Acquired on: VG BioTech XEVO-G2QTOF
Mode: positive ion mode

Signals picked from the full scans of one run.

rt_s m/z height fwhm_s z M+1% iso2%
664 422.379 3.4e2 1 - - -
664 703.540 6.2e2 3 - - -
664 653.262 4.5e2 1 - - -
664 747.557 3.5e2 2 - - -
665 502.378 3.9e2 1 - - -
665 251.188 3.2e2 1 - - -
665 504.341 3.0e2 1 - - -
665 654.274 3.0e2 1 - - -
665 179.064 2.7e2 1 - - -
665 656.274 3.1e2 1 1 47 -
665 136.024 3.0e2 1 - - -
665 659.527 5.1e2 1 - - -
665 229.143 2.7e2 2 - - -
665 422.385 4.7e2 1 - - -
665 790.596 4.7e2 1 1 41 -
665 415.276 3.1e2 1 - - -
665 279.168 2.8e2 1 - - -
665 591.400 4.7e2 0 - - -
665 465.384 6.5e2 1 - - -
665 378.331 5.0e2 1 - - -
665 195.123 4.4e2 2 - - -
665 659.498 3.9e2 1 - - -
665 466.402 3.7e2 1 - - -
665 444.341 2.8e2 1 1 47 -
665 338.338 2.8e2 1 - - -
665 747.566 3.6e2 1 1 29 -
665 767.501 3.0e2 1 - - -
665 616.493 2.7e2 3 - - -
665 703.554 3.9e2 2 - - -
665 103.955 2.6e2 2 - - -
665 635.415 5.6e2 4 - - -
665 422.376 4.6e2 1 - - -
665 484.412 2.7e2 1 - - -
666 710.214 6.2e2 1 1 46 -
666 723.468 4.0e2 3 - - -
666 531.383 3.9e2 1 - - -
666 694.199 3.0e2 1 - - -
666 422.392 2.7e2 1 - - -
666 710.200 4.6e2 1 - - -
666 415.284 4.2e2 2 - - -
666 780.240 3.2e2 0 - - -
666 215.125 2.9e2 1 - - -
666 271.185 2.9e2 1 - - -
666 271.192 4.7e2 1 - - -
666 355.286 4.3e2 5 - - -
666 361.238 5.5e2 2 1 27 -
666 796.263 4.0e2 1 - - -
666 707.492 2.8e2 2 - - -
666 199.184 3.4e2 1 - - -
666 424.359 2.6e2 1 - - -
666 663.471 3.2e2 1 - - -
667 679.443 6.6e2 3 - - -
667 703.541 5.4e2 1 - - -
667 723.461 4.1e2 1 - - -
667 249.207 4.4e2 3 - - -
667 592.393 3.5e2 3 - - -
667 531.388 5.9e2 3 - - -
667 354.285 5.5e2 2 - - -
667 422.357 3.7e2 1 - - -
667 174.129 6.1e2 9 - - -
667 271.188 5.9e2 2 1 16 -
667 659.526 3.9e2 2 - - -
667 142.098 2.6e2 1 - - -
668 133.080 3.1e2 0 - - -
668 187.124 3.3e2 1 - - -
668 195.123 3.0e2 4 - - -
668 199.180 2.7e2 3 - - -
668 575.411 5.2e2 2 - - -
668 488.362 3.6e2 1 - - -
668 679.427 2.8e2 2 - - -
668 333.303 6.4e2 1 - - -
668 182.191 5.0e2 3 - - -
668 130.159 3.5e2 1 - - -
668 371.260 3.5e2 1 - - -
668 391.287 3.5e2 3 - - -
668 484.405 2.7e2 0 - - -
668 149.025 4.9e2 2 - - -
668 528.435 2.9e2 1 - - -
668 394.356 6.2e2 2 1 20 -
668 338.341 4.9e2 1 - - -
668 460.307 2.6e2 2 - - -
669 702.541 6.6e2 1 - - -
669 527.423 3.2e2 1 - - -
669 723.481 2.9e2 1 - - -
669 187.128 3.6e2 2 - - -
669 444.341 4.7e2 2 - - -
669 465.375 4.3e2 4 - - -
669 151.097 2.8e2 2 - - -
669 658.504 6.6e2 1 - - -
669 355.287 6.0e2 0 - - -
669 422.384 4.7e2 1 - - -
669 328.269 4.6e2 2 - - -
669 466.413 4.1e2 1 - - -
669 439.386 3.8e2 3 - - -
669 333.302 6.2e2 2 - - -
669 619.447 2.6e2 1 - - -
669 571.460 5.5e2 2 - - -
669 439.383 4.7e2 1 - - -
669 531.392 4.6e2 1 - - -
669 483.422 3.7e2 0 - - -
669 795.259 3.4e2 2 - - -
669 767.498 3.4e2 3 - - -
669 746.559 3.3e2 1 - - -
669 460.320 2.7e2 2 - - -
670 547.354 6.3e2 1 - - -
670 287.161 3.7e2 2 - - -
670 112.088 2.9e2 5 - - -
670 394.344 2.7e2 1 - - -
670 794.241 6.1e2 1 1 42 -
670 663.469 2.6e2 1 - - -
670 614.503 3.9e2 1 - - -
670 215.127 2.8e2 2 - - -
670 170.095 3.9e2 2 - - -
670 355.284 4.9e2 1 - - -
670 271.189 4.9e2 2 - - -
670 527.429 4.3e2 2 - - -
670 503.329 6.0e2 2 1 40 -
670 548.367 3.4e2 2 - - -
670 207.158 3.1e2 2 - - -
670 375.215 2.8e2 2 - - -
670 333.298 3.8e2 1 - - -
671 229.147 2.6e2 1 - - -
671 483.408 3.9e2 1 - - -
671 207.161 3.0e2 1 - - -
671 624.286 4.1e2 2 - - -
671 592.396 3.2e2 2 - - -
671 130.161 3.0e2 1 - - -
671 547.351 3.9e2 1 - - -
671 531.383 3.2e2 1 1 43 -
671 377.329 5.6e2 1 - - -
671 793.257 4.6e2 1 - - -
671 643.255 4.2e2 2 - - -
671 653.257 3.6e2 2 - - -
671 636.417 3.3e2 1 - - -
671 375.211 3.3e2 2 - - -
672 1240.522 5.6e2 1 - - -
672 615.489 4.5e2 3 - - -
672 723.462 4.3e2 1 - - -
672 229.143 4.2e2 1 - - -
672 669.256 3.1e2 1 1 39 -
672 1280.499 2.9e2 2 - - -
672 273.165 4.5e2 2 - - -
672 354.291 3.8e2 2 - - -
672 659.516 3.0e2 1 - - -
672 271.187 4.4e2 1 - - -
672 665.263 3.6e2 2 - - -
672 1279.508 3.6e2 1 - - -
672 400.310 2.7e2 1 - - -
672 653.272 2.6e2 1 - - -
672 723.470 5.8e2 1 - - -
672 375.224 3.0e2 1 - - -
672 793.235 5.8e2 1 1 40 -
672 249.208 3.9e2 1 - - -
672 394.352 3.6e2 1 - - -
672 170.099 3.0e2 3 - - -
672 460.313 2.8e2 1 - - -
672 102.127 4.1e2 0 - - -
672 229.140 3.5e2 1 - - -
672 207.160 2.9e2 3 - - -
672 669.279 2.8e2 0 - - -
672 592.388 2.7e2 3 - - -
673 592.397 3.9e2 1 - - -
673 483.402 2.6e2 1 - - -
673 487.360 4.8e2 3 - - -
673 215.127 3.5e2 4 - - -
673 767.496 2.9e2 1 - - -
673 158.096 3.5e2 3 - - -
673 355.281 4.2e2 3 - - -
673 669.295 2.9e2 2 - - -
673 391.284 2.6e2 3 - - -
673 591.396 4.7e2 1 - - -
673 170.097 4.1e2 3 - - -
673 421.353 2.8e2 2 - - -
673 265.255 4.5e2 2 - - -
673 354.285 3.6e2 3 - - -
674 182.191 6.2e2 3 1 21 -
674 399.315 5.3e2 2 - - -
674 130.162 2.8e2 2 - - -
674 679.450 3.8e2 2 - - -
674 375.215 3.2e2 3 - - -
674 636.423 2.8e2 2 - - -
675 229.138 5.0e2 2 - - -
675 233.079 3.5e2 2 - - -
675 375.206 3.3e2 3 - - -
675 229.146 2.7e2 2 - - -
675 438.374 4.6e2 2 - - -
675 679.428 3.7e2 2 - - -
676 399.302 5.0e2 1 - - -
676 371.255 4.4e2 4 - - -
676 102.091 3.2e2 2 - - -
676 680.447 2.7e2 4 - - -
676 482.395 4.4e2 1 - - -
676 594.281 6.4e2 2 - - -
676 284.296 3.6e2 1 - - -
676 170.102 3.6e2 1 - - -
676 217.104 3.2e2 3 - - -
676 399.309 5.7e2 2 - - -
676 217.108 4.9e2 2 - - -
676 171.149 4.5e2 6 - - -
676 614.489 3.2e2 1 - - -
676 558.091 5.6e2 2 - - -
676 592.269 3.8e2 1 - - -
676 245.115 5.2e2 3 - - -
676 570.464 4.8e2 1 - - -
676 548.361 2.7e2 1 - - -
676 233.078 2.8e2 1 - - -
677 443.327 3.4e2 1 - - -
677 233.083 3.1e2 1 - - -
677 636.422 2.7e2 4 - - -
677 355.280 4.4e2 1 - - -
677 371.254 4.5e2 2 - - -
677 538.159 4.0e2 1 1 40 -
677 338.342 3.7e2 1 - - -
677 438.384 3.2e2 1 - - -
677 614.483 3.0e2 1 - - -
677 182.196 3.0e2 1 - - -
677 538.172 4.8e2 0 - - -
677 375.213 5.5e2 1 - - -
677 130.159 3.4e2 1 - - -
677 249.206 3.8e2 1 - - -
677 591.409 2.8e2 0 - - -
677 187.124 2.7e2 1 - - -
677 503.333 6.4e2 2 - - -
677 560.107 2.7e2 1 1 42 -
677 270.277 3.4e2 1 - - -
678 375.220 5.1e2 2 - - -
678 215.130 4.3e2 1 - - -
678 391.284 4.0e2 1 - - -
678 679.434 3.3e2 1 - - -
678 416.282 2.8e2 1 - - -
678 245.117 4.4e2 1 - - -
678 570.455 4.3e2 1 - - -
678 289.143 3.8e2 2 - - -
678 614.489 5.1e2 3 - - -
678 102.127 3.6e2 1 - - -
678 487.351 2.7e2 1 - - -
678 233.079 3.9e2 1 - - -
678 115.087 3.1e2 3 - - -
678 173.080 2.7e2 1 - - -
678 287.167 5.5e2 2 - - -
678 231.098 3.1e2 2 - - -
678 171.152 3.0e2 1 - - -
678 482.405 6.4e2 2 - - -
678 635.413 5.9e2 3 - - -
678 355.284 3.5e2 3 - - -
678 270.283 3.2e2 3 - - -
678 570.472 4.1e2 1 - - -
678 359.244 2.8e2 1 - - -
678 592.398 2.7e2 1 - - -
679 429.243 3.0e2 3 - - -
679 377.330 2.9e2 2 - - -
679 170.098 2.6e2 1 - - -
679 158.097 2.7e2 1 - - -
679 399.308 5.7e2 2 1 38 -
679 130.157 3.5e2 0 - - -
679 614.482 2.9e2 2 - - -
679 170.094 3.9e2 1 - - -
679 249.206 3.1e2 2 - - -
679 289.146 3.1e2 2 - - -
680 547.366 6.2e2 1 - - -
680 229.143 6.5e2 3 - - -
680 635.422 5.7e2 2 - - -
680 149.023 3.5e2 2 - - -
680 279.102 3.1e2 1 - - -
680 482.409 3.2e2 2 - - -
680 217.105 5.0e2 3 - - -
680 399.304 3.7e2 2 - - -
681 104.109 3.8e2 1 - - -
681 547.368 6.4e2 1 1 33 -
681 231.099 3.7e2 2 - - -
681 429.237 3.3e2 2 1 42 -
681 438.384 2.9e2 2 - - -
681 599.419 2.7e2 1 - - -
681 182.188 2.9e2 1 - - -
681 289.144 3.4e2 1 - - -
681 130.158 3.0e2 2 - - -
681 679.431 3.4e2 1 - - -
682 215.126 6.2e2 2 - - -
682 146.981 5.8e2 4 - - -
682 327.192 2.6e2 2 - - -
682 158.096 2.9e2 1 - - -
682 371.258 5.6e2 1 - - -
682 399.313 4.1e2 1 - - -
682 487.368 3.3e2 1 - - -
682 139.914 2.8e2 1 - - -
682 279.093 6.1e2 1 - - -
682 233.080 5.2e2 3 - - -
682 112.086 4.5e2 1 - - -
682 526.431 3.7e2 4 - - -
682 649.433 2.6e2 1 1 29 -
682 591.394 5.7e2 2 - - -
682 635.413 5.1e2 4 - - -
682 170.097 4.4e2 3 - - -
682 723.463 3.5e2 1 - - -
682 359.240 2.7e2 3 - - -
682 182.195 5.3e2 1 - - -
683 182.187 3.9e2 1 - - -
683 115.086 3.2e2 3 - - -
683 679.442 4.6e2 4 - - -
683 487.366 2.9e2 1 - - -
683 229.149 3.3e2 1 - - -
683 174.128 5.3e2 6 - - -
683 112.089 3.5e2 1 - - -
684 459.306 5.7e2 1 - - -
684 482.412 3.6e2 1 - - -
684 415.286 6.1e2 2 - - -
684 407.334 4.3e2 3 - - -
684 424.303 5.5e2 2 - - -
684 429.302 3.9e2 2 - - -
684 231.099 3.3e2 1 - - -
684 279.099 6.6e2 1 - - -
684 289.148 4.1e2 1 - - -
684 182.192 4.8e2 2 - - -
684 158.096 3.1e2 3 - - -
684 385.271 5.2e2 1 - - -
684 473.323 3.2e2 3 - - -
684 385.354 2.8e2 3 - - -
685 484.408 3.2e2 1 - - -
685 443.332 2.7e2 2 - - -
685 289.143 4.1e2 1 - - -
685 102.128 2.8e2 2 - - -
685 415.279 5.0e2 2 - - -
685 146.984 5.3e2 1 - - -
685 526.431 2.9e2 1 - - -
685 236.170 3.0e2 1 - - -
685 182.190 4.4e2 2 - - -
686 591.380 4.1e2 1 - - -
686 385.263 3.1e2 0 - - -
686 503.334 5.2e2 3 - - -
686 723.467 2.7e2 2 - - -
686 415.284 5.8e2 1 - - -
686 231.101 4.7e2 1 - - -
686 423.304 6.4e2 1 - - -
686 547.363 2.8e2 1 - - -
686 158.096 3.0e2 4 - - -
687 429.241 4.8e2 2 - - -
687 424.298 2.7e2 1 - - -
687 547.356 2.8e2 1 - - -
687 415.293 3.9e2 1 - - -
687 424.308 3.3e2 1 - - -
687 423.298 2.7e2 1 - - -
688 215.123 4.1e2 1 - - -
688 231.098 3.6e2 2 - - -
688 170.097 5.4e2 1 - - -
688 368.300 3.0e2 0 - - -
688 415.281 3.2e2 1 - - -
688 650.125 3.2e2 1 1 54 -
688 233.080 5.1e2 7 - - -
688 679.448 2.8e2 1 - - -
689 649.116 3.9e2 1 - - -
689 234.023 2.7e2 2 - - -
689 234.016 2.7e2 1 - - -
689 429.242 5.8e2 3 - - -
689 289.142 5.8e2 2 - - -
689 102.128 3.0e2 1 - - -
689 187.126 2.6e2 3 - - -
689 122.925 3.8e2 0 - - -
689 273.170 5.4e2 2 - - -
689 112.085 4.5e2 1 - - -
690 406.324 3.1e2 1 - - -
690 217.106 5.1e2 3 - - -
690 423.308 4.8e2 4 1 17 -
690 459.310 2.9e2 3 - - -
690 104.106 5.0e2 1 - - -
690 635.413 3.4e2 1 - - -
690 371.259 3.1e2 1 - - -
690 139.914 3.1e2 2 - - -
690 249.204 3.0e2 3 - - -
691 199.179 2.7e2 1 - - -
691 115.086 2.8e2 2 - - -
691 423.311 2.6e2 2 - - -
691 215.126 5.7e2 7 - - -
691 229.146 3.1e2 2 - - -
691 130.159 3.6e2 2 - - -
692 503.334 3.9e2 1 - - -
692 1252.515 2.8e2 1 - - -
692 710.390 2.8e2 1 - - -
692 652.286 5.0e2 2 - - -
692 610.303 4.3e2 2 - - -
692 656.275 4.2e2 1 - - -
692 693.224 3.3e2 1 - - -
692 610.291 5.1e2 1 - - -
692 622.278 4.5e2 1 - - -
692 229.138 4.0e2 1 - - -
692 689.237 3.4e2 1 - - -
692 639.278 6.4e2 1 - - -
692 1214.570 2.7e2 1 - - -
692 630.283 4.2e2 1 1 18 -
692 279.088 3.3e2 1 - - -
692 1213.579 3.8e2 2 - - -
692 648.258 3.5e2 1 - - -
692 656.291 2.7e2 1 - - -
692 623.285 3.6e2 2 - - -
692 621.268 3.4e2 2 - - -
693 338.339 4.7e2 1 - - -
693 415.282 3.1e2 1 - - -
693 174.125 2.9e2 1 - - -
693 354.284 2.9e2 1 - - -
693 182.190 4.2e2 5 - - -
693 231.100 5.0e2 1 - - -
